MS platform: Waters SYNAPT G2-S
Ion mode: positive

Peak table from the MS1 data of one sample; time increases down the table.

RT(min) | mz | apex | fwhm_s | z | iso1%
2.29 | 98.984 | 1.4e2 | 5 | - | -
2.29 | 145.965 | 1.0e2 | 2 | - | -
2.29 | 194.101 | 2.1e2 | 4 | - | -
2.29 | 242.980 | 1.6e2 | 2 | - | -
2.29 | 111.967 | 1.4e2 | 8 | - | -
2.29 | 281.841 | 1.2e2 | 9 | - | -
2.29 | 281.850 | 8.7e1 | 2 | - | -
2.30 | 275.564 | 2.8e2 | 5 | - | -
2.30 | 141.982 | 2.8e2 | 4 | - | -
2.30 | 435.070 | 2.3e2 | 3 | - | -
2.30 | 168.954 | 1.6e2 | 3 | - | -
2.31 | 201.885 | 2.8e2 | 8 | - | -
2.31 | 115.963 | 1.9e2 | 7 | - | -
2.31 | 138.971 | 1.7e2 | 19 | - | -
2.31 | 233.024 | 1.4e2 | 4 | - | -
2.32 | 130.049 | 3.9e2 | 6 | - | -
2.32 | 240.887 | 1.8e2 | 4 | - | -
2.32 | 201.862 | 8.9e1 | 4 | - | -
2.33 | 156.076 | 1.9e2 | 4 | - | -
2.33 | 247.884 | 1.1e2 | 2 | - | -
2.33 | 131.929 | 9.8e1 | 3 | - | -
2.33 | 103.955 | 9.1e1 | 5 | - | -
2.33 | 213.887 | 3.1e2 | 5 | - | -
2.33 | 223.905 | 2.9e2 | 6 | - | -
2.33 | 216.861 | 2.0e2 | 4 | - | -
2.33 | 257.888 | 1.8e2 | 7 | - | -
2.33 | 340.021 | 9.8e1 | 4 | - | -
2.34 | 156.962 | 3.0e2 | 7 | - | -
2.35 | 152.056 | 3.4e2 | 3 | - | -
2.35 | 355.072 | 3.1e2 | 7 | - | -
2.35 | 353.079 | 2.2e2 | 3 | - | -
2.35 | 140.961 | 6.3e2 | 6 | - | -
2.35 | 72.936 | 5.5e2 | 18 | - | -
2.35 | 241.881 | 2.5e2 | 3 | - | -
2.35 | 141.935 | 1.9e2 | 3 | - | -
2.35 | 262.867 | 1.7e2 | 6 | - | -
2.35 | 223.902 | 1.5e2 | 2 | - | -
2.35 | 177.956 | 1.4e2 | 4 | - | -
2.36 | 307.045 | 2.2e2 | 4 | - | -
2.37 | 156.041 | 4.1e2 | 4 | - | -
2.37 | 291.081 | 2.7e2 | 4 | - | -
2.37 | 209.978 | 1.5e2 | 3 | - | -
2.37 | 229.894 | 1.5e2 | 4 | - | -
2.37 | 261.056 | 1.1e2 | 4 | - | -
2.37 | 88.980 | 7.2e1 | 4 | - | -
2.37 | 114.971 | 5.9e1 | 4 | - | -
2.37 | 289.086 | 2.1e2 | 2 | - | -
2.37 | 210.930 | 1.4e2 | 13 | - | -
2.37 | 152.902 | 1.3e2 | 3 | - | -
2.38 | 100.956 | 2.2e2 | 4 | - | -
2.38 | 193.916 | 1.6e2 | 4 | - | -
2.38 | 192.938 | 1.5e2 | 3 | - | -
2.38 | 84.044 | 1.4e2 | 10 | - | -
2.38 | 215.015 | 1.4e2 | 4 | - | -
2.38 | 293.852 | 1.1e2 | 1 | - | -
2.38 | 71.929 | 8.6e1 | 6 | - | -
2.38 | 181.985 | 2.6e2 | 10 | - | -
2.38 | 262.859 | 2.4e2 | 4 | - | -
2.38 | 170.094 | 1.8e2 | 5 | - | -
2.38 | 95.973 | 1.7e2 | 13 | - | -
2.38 | 150.913 | 1.1e2 | 5 | - | -
2.39 | 115.963 | 2.1e2 | 11 | - | -
2.39 | 613.151 | 2.0e2 | 3 | - | -
2.39 | 179.988 | 1.7e2 | 4 | - | -
2.39 | 250.189 | 1.6e2 | 2 | - | -
2.40 | 191.937 | 3.2e2 | 4 | - | -
2.40 | 517.148 | 1.9e2 | 3 | - | -
2.40 | 141.981 | 1.9e2 | 3 | - | -
2.40 | 152.903 | 1.6e2 | 3 | - | -
2.40 | 195.929 | 1.0e2 | 3 | - | -
2.41 | 243.880 | 1.2e2 | 6 | - | -
2.41 | 207.983 | 1.2e2 | 2 | - | -
2.41 | 234.860 | 1.1e2 | 3 | - | -
2.41 | 242.980 | 9.6e1 | 5 | - | -
2.41 | 259.040 | 8.9e1 | 3 | - | -
2.41 | 223.905 | 3.0e2 | 6 | - | -
2.41 | 322.832 | 1.5e2 | 3 | - | -
2.41 | 250.896 | 1.3e2 | 5 | - | -
2.42 | 99.935 | 4.5e2 | 3 | - | -
2.42 | 533.120 | 1.6e2 | 2 | - | -
2.42 | 270.885 | 1.3e2 | 3 | - | -
2.42 | 173.928 | 1.3e2 | 3 | - | -
2.43 | 118.920 | 2.6e2 | 2 | - | -
2.43 | 153.910 | 1.9e2 | 9 | - | -
2.43 | 292.845 | 1.6e2 | 3 | - | -
2.43 | 234.867 | 7.8e1 | 4 | - | -
2.43 | 236.937 | 2.6e2 | 4 | - | -
2.43 | 168.952 | 1.2e2 | 9 | - | -
2.43 | 171.150 | 1.1e2 | 3 | - | -
2.44 | 240.886 | 1.9e2 | 4 | - | -
2.44 | 307.859 | 1.5e2 | 3 | - | -
2.44 | 187.125 | 1.2e2 | 2 | - | -
2.44 | 157.963 | 7.8e1 | 2 | - | -
2.44 | 179.064 | 6.0e1 | 4 | - | -
2.44 | 301.073 | 3.0e2 | 15 | - | -
2.44 | 217.102 | 1.3e2 | 5 | - | -
2.45 | 195.910 | 1.1e3 | 47 | - | -
2.45 | 173.076 | 4.5e2 | 5 | - | -
2.45 | 177.127 | 2.0e2 | 3 | - | -
2.45 | 155.973 | 1.5e2 | 5 | - | -
2.46 | 217.858 | 2.2e2 | 7 | - | -
2.46 | 161.096 | 1.4e2 | 6 | - | -
2.46 | 258.882 | 1.4e2 | 5 | - | -
2.46 | 134.941 | 1.3e2 | 2 | - | -
2.46 | 112.051 | 9.0e1 | 4 | - | -
2.46 | 234.859 | 8.1e1 | 2 | - | -
2.46 | 71.940 | 3.2e2 | 4 | - | -
2.46 | 120.080 | 1.3e2 | 8 | - | -
2.46 | 98.984 | 1.3e2 | 13 | - | -
2.46 | 177.956 | 1.2e2 | 4 | - | -
2.46 | 110.959 | 1.1e2 | 4 | - | -
2.47 | 407.262 | 4.3e2 | 3 | - | -
2.47 | 409.277 | 4.0e2 | 4 | - | -
2.47 | 275.563 | 2.2e2 | 7 | - | -
2.47 | 222.111 | 2.0e2 | 3 | - | -
2.47 | 118.919 | 1.9e2 | 4 | - | -
2.47 | 130.008 | 1.7e2 | 3 | - | -
2.48 | 268.908 | 3.7e2 | 4 | - | -
2.48 | 136.920 | 3.2e2 | 11 | - | -
2.48 | 156.960 | 3.2e2 | 7 | - | -
2.48 | 213.886 | 2.4e2 | 4 | - | -
2.48 | 177.947 | 2.0e2 | 9 | - | -
2.48 | 114.970 | 1.9e2 | 6 | - | -
2.48 | 257.886 | 1.6e2 | 3 | - | -
2.48 | 172.861 | 1.4e2 | 10 | - | -
2.48 | 93.974 | 1.3e2 | 7 | - | -
2.48 | 245.863 | 1.2e2 | 6 | - | -
2.49 | 291.081 | 4.1e2 | 3 | - | -
2.49 | 117.934 | 3.3e2 | 7 | - | -
2.49 | 333.112 | 2.7e2 | 4 | - | -
2.49 | 178.122 | 1.5e2 | 7 | - | -
2.49 | 191.931 | 1.1e2 | 4 | - | -
2.49 | 272.875 | 1.1e2 | 4 | - | -
2.50 | 166.957 | 2.7e2 | 6 | - | -
2.50 | 279.860 | 1.9e2 | 10 | - | -
2.50 | 88.981 | 8.9e1 | 4 | - | -
2.51 | 197.899 | 2.5e2 | 4 | - | -
2.51 | 137.963 | 2.4e2 | 5 | - | -
2.51 | 307.045 | 1.8e2 | 3 | - | -
2.51 | 84.044 | 1.7e2 | 4 | - | -
2.51 | 326.053 | 1.7e2 | 2 | - | -
2.52 | 267.045 | 2.8e2 | 3 | - | -
2.52 | 175.918 | 1.9e2 | 4 | - | -
2.52 | 191.939 | 3.6e2 | 14 | - | -
2.52 | 247.889 | 3.6e2 | 5 | - | -
2.52 | 258.885 | 2.8e2 | 10 | - | -
2.52 | 138.963 | 2.5e2 | 2 | - | -
2.52 | 484.111 | 2.5e2 | 6 | - | -
2.52 | 171.148 | 2.3e2 | 6 | - | -
2.52 | 124.954 | 2.2e2 | 3 | - | -
2.52 | 281.840 | 1.3e2 | 6 | - | -
2.52 | 179.990 | 1.0e2 | 3 | - | -
2.53 | 413.262 | 2.2e2 | 9 | - | -
2.53 | 538.123 | 9.7e1 | 5 | - | -
2.53 | 194.950 | 9.6e1 | 3 | - | -
2.53 | 184.883 | 2.6e2 | 3 | - | -
2.53 | 131.928 | 1.0e2 | 6 | - | -
2.54 | 218.926 | 4.2e2 | 16 | - | -
2.54 | 161.094 | 2.2e2 | 6 | - | -
2.54 | 223.902 | 1.6e2 | 4 | - | -
2.54 | 150.914 | 1.3e2 | 5 | - | -
2.54 | 156.888 | 1.1e2 | 10 | - | -
2.54 | 231.886 | 1.0e2 | 3 | - | -
2.54 | 98.971 | 9.0e1 | 5 | - | -
2.54 | 209.979 | 7.3e1 | 5 | - | -
2.55 | 151.922 | 4.1e2 | 3 | - | -
2.55 | 308.087 | 2.5e2 | 4 | - | -
2.55 | 130.050 | 2.4e2 | 6 | - | -
2.55 | 481.099 | 1.9e2 | 3 | - | -
2.55 | 94.965 | 1.4e2 | 24 | - | -
2.55 | 104.007 | 2.3e2 | 4 | - | -
2.55 | 298.566 | 2.1e2 | 5 | - | -
2.55 | 218.868 | 9.4e1 | 6 | - | -
2.56 | 156.041 | 3.0e2 | 11 | - | -
2.57 | 262.855 | 2.2e2 | 2 | - | -
2.57 | 210.934 | 2.0e2 | 4 | - | -
2.57 | 207.984 | 1.7e2 | 5 | - | -
2.57 | 193.913 | 1.3e2 | 4 | - | -
2.57 | 194.934 | 1.3e2 | 6 | - | -
2.57 | 290.853 | 1.2e2 | 3 | - | -
2.57 | 244.867 | 1.2e2 | 4 | - | -
2.57 | 309.933 | 1.2e2 | 3 | - | -
2.57 | 280.094 | 3.9e2 | 9 | - | -
2.57 | 236.937 | 3.6e2 | 2 | - | -
2.57 | 243.044 | 3.2e2 | 5 | - | -
2.57 | 223.907 | 2.5e2 | 5 | - | -
2.57 | 138.970 | 1.7e2 | 3 | - | -
2.57 | 177.125 | 1.2e2 | 3 | - | -
2.57 | 173.961 | 1.2e2 | 6 | - | -
2.57 | 216.940 | 1.1e2 | 5 | - | -
2.57 | 619.967 | 1.0e2 | 6 | - | -
2.57 | 229.859 | 9.4e1 | 3 | - | -
2.57 | 130.933 | 9.3e1 | 3 | - | -
2.57 | 281.852 | 8.2e1 | 1 | - | -
2.58 | 383.142 | 7.9e2 | 3 | - | -
2.59 | 485.117 | 1.8e2 | 3 | - | -
2.59 | 270.890 | 1.5e2 | 2 | - | -
2.59 | 181.984 | 1.5e2 | 4 | - | -
2.59 | 141.981 | 1.4e2 | 10 | - | -
2.59 | 246.859 | 1.2e2 | 5 | - | -
2.59 | 139.963 | 1.2e2 | 5 | - | -
2.59 | 220.882 | 1.1e2 | 4 | - | -
2.59 | 136.062 | 7.0e1 | 2 | - | -
2.59 | 201.886 | 3.2e2 | 2 | - | -
2.59 | 151.905 | 3.1e2 | 7 | - | -
2.59 | 153.038 | 1.8e2 | 4 | - | -
2.59 | 308.094 | 1.5e2 | 3 | - | -
2.59 | 484.116 | 1.4e2 | 5 | - | -
2.59 | 152.056 | 1.3e2 | 5 | - | -
2.60 | 210.930 | 2.7e2 | 1 | - | -
2.60 | 307.857 | 2.6e2 | 8 | - | -
2.60 | 179.988 | 1.5e2 | 3 | - | -
2.60 | 319.045 | 1.5e2 | 5 | - | -
2.60 | 156.076 | 7.6e1 | 4 | - | -
2.60 | 141.934 | 7.4e1 | 4 | - | -
2.61 | 140.067 | 3.0e2 | 6 | - | -
2.61 | 230.889 | 2.7e2 | 4 | - | -
2.61 | 116.975 | 2.2e2 | 3 | - | -
2.61 | 195.928 | 2.0e2 | 6 | - | -
2.61 | 149.905 | 1.8e2 | 21 | - | -
2.62 | 210.074 | 3.7e2 | 3 | - | -
2.62 | 177.947 | 2.7e2 | 9 | - | -
2.62 | 262.864 | 2.3e2 | 2 | - | -
2.62 | 182.079 | 1.6e2 | 3 | - | -
2.62 | 303.103 | 1.2e2 | 3 | - | -
2.63 | 315.309 | 3.0e2 | 4 | - | -
2.63 | 229.890 | 1.4e2 | 3 | - | -
2.63 | 98.975 | 1.2e2 | 5 | - | -
2.63 | 349.074 | 9.1e1 | 4 | - | -
2.63 | 110.975 | 7.1e1 | 3 | - | -
2.64 | 149.023 | 2.2e2 | 4 | - | -
2.64 | 317.117 | 4.0e2 | 3 | - | -
2.64 | 217.860 | 1.7e2 | 6 | - | -
2.64 | 254.865 | 1.2e2 | 5 | - | -
2.64 | 285.908 | 7.3e1 | 4 | - | -
2.66 | 303.081 | 1.0e3 | 4 | - | -
2.66 | 401.041 | 2.1e2 | 2 | - | -
2.67 | 156.960 | 3.0e2 | 28 | - | -
2.67 | 319.133 | 2.6e2 | 4 | - | -
2.68 | 253.151 | 3.2e2 | 4 | - | -
2.68 | 125.985 | 1.3e2 | 25 | - | -
2.68 | 182.964 | 1.1e2 | 7 | - | -
2.69 | 241.885 | 2.6e2 | 9 | - | -
2.69 | 71.929 | 2.1e2 | 23 | - | -
2.69 | 192.921 | 2.0e2 | 8 | - | -
2.72 | 271.072 | 1.2e3 | 5 | 1 | 13
2.72 | 409.080 | 2.9e2 | 5 | - | -
2.72 | 188.936 | 1.5e2 | 8 | - | -
2.72 | 154.965 | 1.4e2 | 15 | - | -
2.72 | 275.885 | 1.4e2 | 16 | - | -
2.73 | 305.081 | 2.2e2 | 6 | - | -
2.73 | 287.967 | 1.1e2 | 8 | - | -
2.75 | 135.044 | 6.2e2 | 12 | - | -
2.75 | 138.969 | 1.8e2 | 16 | - | -
2.78 | 145.027 | 6.0e2 | 9 | - | -
2.78 | 197.899 | 3.4e2 | 8 | - | -
2.78 | 297.059 | 2.9e2 | 10 | - | -
2.78 | 365.102 | 2.0e2 | 8 | - | -
2.78 | 107.048 | 1.6e2 | 15 | - | -
2.78 | 381.008 | 1.6e2 | 10 | - | -
2.78 | 425.996 | 1.1e2 | 11 | - | -
2.80 | 409.004 | 1.3e3 | 12 | - | -
2.80 | 423.978 | 1.2e3 | 9 | - | -
2.80 | 390.995 | 9.1e2 | 14 | 1 | 30
2.80 | 424.980 | 7.3e2 | 10 | - | -
2.80 | 274.985 | 5.9e2 | 10 | - | -
2.80 | 305.096 | 5.8e2 | 5 | - | -
2.80 | 465.005 | 4.9e2 | 13 | - | -
2.80 | 257.982 | 4.1e2 | 12 | - | -
2.80 | 194.117 | 3.5e2 | 5 | - | -
2.80 | 507.920 | 2.8e2 | 12 | - | -
2.80 | 248.990 | 2.6e2 | 9 | - | -
2.80 | 257.884 | 2.2e2 | 12 | - | -
2.80 | 406.967 | 1.9e2 | 13 | - | -
2.80 | 156.963 | 1.7e2 | 14 | - | -
2.80 | 426.993 | 1.5e2 | 7 | - | -
2.80 | 152.902 | 9.9e1 | 9 | - | -
2.80 | 129.017 | 9.3e1 | 11 | - | -
2.82 | 335.035 | 4.2e2 | 13 | - | -
2.82 | 425.979 | 4.1e2 | 10 | - | -
2.82 | 100.956 | 2.6e2 | 16 | - | -
2.82 | 261.037 | 2.0e2 | 9 | - | -
2.82 | 212.968 | 1.9e2 | 9 | - | -
2.82 | 279.048 | 1.9e2 | 8 | - | -
2.82 | 207.029 | 1.3e2 | 9 | - | -
2.82 | 161.094 | 1.3e2 | 7 | - | -
2.82 | 217.963 | 1.1e2 | 9 | - | -
2.84 | 395.053 | 1.1e3 | 11 | 1 | 14
2.84 | 410.008 | 6.1e2 | 5 | - | -
2.84 | 411.049 | 5.6e2 | 9 | - | -
2.84 | 779.053 | 4.3e2 | 11 | - | -
2.84 | 287.969 | 3.4e2 | 11 | - | -
2.84 | 139.986 | 2.9e2 | 12 | - | -
2.84 | 117.032 | 2.8e2 | 9 | - | -
2.84 | 344.066 | 2.6e2 | 13 | - | -
2.84 | 133.028 | 2.6e2 | 10 | - | -
2.84 | 421.003 | 2.5e2 | 10 | - | -
2.84 | 262.866 | 2.2e2 | 18 | - | -
2.84 | 263.053 | 2.1e2 | 13 | - | -
2.84 | 276.974 | 2.1e2 | 19 | - | -
2.84 | 390.029 | 1.8e2 | 10 | - | -
2.84 | 113.939 | 1.8e2 | 18 | - | -
2.84 | 795.028 | 1.2e2 | 9 | - | -
2.84 | 217.048 | 1.1e2 | 11 | - | -
2.84 | 796.031 | 1.0e2 | 10 | - | -
2.87 | 230.979 | 6.8e2 | 10 | - | -
2.87 | 180.040 | 6.3e2 | 13 | - | -
2.87 | 405.965 | 3.6e2 | 7 | - | -
2.87 | 407.972 | 2.6e2 | 8 | - | -
2.87 | 506.971 | 2.3e2 | 13 | - | -
2.87 | 521.947 | 2.3e2 | 10 | - | -
2.87 | 153.053 | 2.1e2 | 10 | - | -
2.87 | 335.040 | 2.1e2 | 11 | - | -
2.87 | 216.956 | 1.9e2 | 9 | - | -
2.87 | 274.996 | 1.9e2 | 9 | - | -
2.87 | 411.027 | 1.8e2 | 12 | - | -
2.87 | 258.987 | 1.5e2 | 8 | - | -
2.87 | 153.909 | 1.4e2 | 17 | - | -
2.87 | 122.095 | 1.2e2 | 12 | - | -
2.87 | 143.958 | 1.2e2 | 16 | - | -
2.89 | 102.012 | 2.6e2 | 22 | - | -
2.89 | 161.021 | 2.4e2 | 17 | - | -
2.89 | 166.957 | 1.6e2 | 9 | - | -
2.89 | 210.930 | 1.5e2 | 10 | - | -
2.89 | 111.967 | 1.4e2 | 13 | - | -
2.89 | 393.059 | 1.1e2 | 10 | - | -
2.91 | 327.308 | 1.3e3 | 3 | - | -
2.91 | 443.155 | 7.5e2 | 3 | - | -
2.91 | 336.042 | 2.1e2 | 4 | - | -
2.91 | 301.073 | 1.6e2 | 13 | - | -
2.91 | 177.125 | 1.3e2 | 14 | - | -
2.91 | 619.971 | 9.8e1 | 7 | - | -
2.92 | 177.955 | 2.0e2 | 4 | - | -
2.92 | 355.051 | 1.3e2 | 11 | - | -
2.92 | 85.028 | 8.0e1 | 7 | - | -
2.93 | 145.928 | 1.6e2 | 37 | - | -
2.93 | 170.095 | 1.0e2 | 10 | - | -
2.95 | 197.898 | 2.4e2 | 5 | - | -
2.95 | 182.960 | 2.3e2 | 7 | - | -
2.95 | 98.983 | 1.7e2 | 6 | - | -
2.97 | 84.959 | 6.1e2 | 34 | - | -
2.97 | 140.068 | 2.7e2 | 8 | - | -
2.97 | 178.121 | 2.6e2 | 39 | - | -
2.97 | 114.970 | 2.5e2 | 19 | - | -
2.97 | 236.939 | 2.4e2 | 5 | - | -
2.97 | 130.064 | 2.0e2 | 16 | - | -
2.97 | 230.977 | 1.4e2 | 4 | - | -
2.97 | 308.092 | 1.2e2 | 6 | - | -
2.97 | 193.915 | 1.2e2 | 5 | - | -
2.98 | 190.931 | 1.1e3 | 42 | - | -
2.98 | 370.107 | 5.1e2 | 3 | - | -
2.98 | 473.101 | 4.9e2 | 5 | - | -
2.98 | 208.942 | 3.5e2 | 18 | - | -
2.98 | 484.110 | 1.4e2 | 25 | - | -
2.98 | 229.890 | 1.3e2 | 5 | - | -
2.98 | 118.919 | 1.1e2 | 10 | - | -
3.01 | 258.884 | 1.6e2 | 11 | - | -
3.01 | 117.958 | 9.8e1 | 5 | - | -
3.01 | 87.944 | 9.3e1 | 4 | - | -
3.01 | 131.929 | 8.9e1 | 10 | - | -
3.02 | 218.107 | 3.3e2 | 7 | - | -
3.02 | 103.955 | 1.8e2 | 26 | - | -
3.02 | 241.882 | 1.2e2 | 13 | - | -
3.02 | 172.859 | 8.9e1 | 7 | - | -
3.04 | 342.113 | 5.3e2 | 6 | - | -
3.04 | 99.934 | 4.0e2 | 5 | - | -
3.04 | 130.049 | 3.2e2 | 4 | - | -
3.04 | 358.086 | 3.1e2 | 6 | - | -
3.04 | 349.090 | 2.6e2 | 13 | - | -
3.04 | 262.854 | 1.5e2 | 9 | - | -
3.04 | 125.106 | 1.2e2 | 6 | - | -
3.06 | 236.935 | 3.0e2 | 11 | - | -
3.06 | 115.964 | 2.4e2 | 13 | - | -
3.06 | 275.988 | 1.3e2 | 6 | - | -
3.08 | 506.973 | 3.1e2 | 10 | - | -
3.08 | 138.963 | 2.6e2 | 6 | - | -
3.08 | 192.923 | 2.3e2 | 11 | - | -
3.08 | 195.121 | 1.9e2 | 10 | - | -
3.14 | 216.859 | 2.8e2 | 20 | - | -
3.14 | 144.079 | 2.4e2 | 18 | - | -
3.14 | 508.926 | 2.1e2 | 9 | - | -
3.16 | 319.133 | 1.3e3 | 14 | - | -
3.16 | 139.988 | 2.7e2 | 36 | - | -
3.16 | 262.983 | 2.1e2 | 18 | - | -
3.16 | 151.920 | 1.8e2 | 17 | - | -
3.19 | 192.931 | 9.2e2 | 27 | - | -
3.19 | 627.970 | 3.8e2 | 13 | - | -
3.19 | 287.982 | 3.1e2 | 16 | - | -
3.19 | 99.970 | 2.5e2 | 10 | - | -
3.19 | 240.884 | 2.5e2 | 19 | - | -
3.22 | 522.905 | 8.7e2 | 7 | - | -
3.22 | 118.085 | 8.5e2 | 35 | - | -
3.22 | 521.946 | 7.7e2 | 16 | - | -
3.22 | 379.100 | 7.5e2 | 11 | - | -
3.22 | 273.988 | 6.9e2 | 5 | - | -
3.22 | 187.953 | 4.7e2 | 11 | - | -
3.22 | 365.044 | 3.6e2 | 9 | - | -
3.22 | 169.048 | 3.4e2 | 18 | - | -
3.22 | 257.887 | 3.4e2 | 10 | - | -
3.22 | 150.030 | 3.3e2 | 20 | - | -
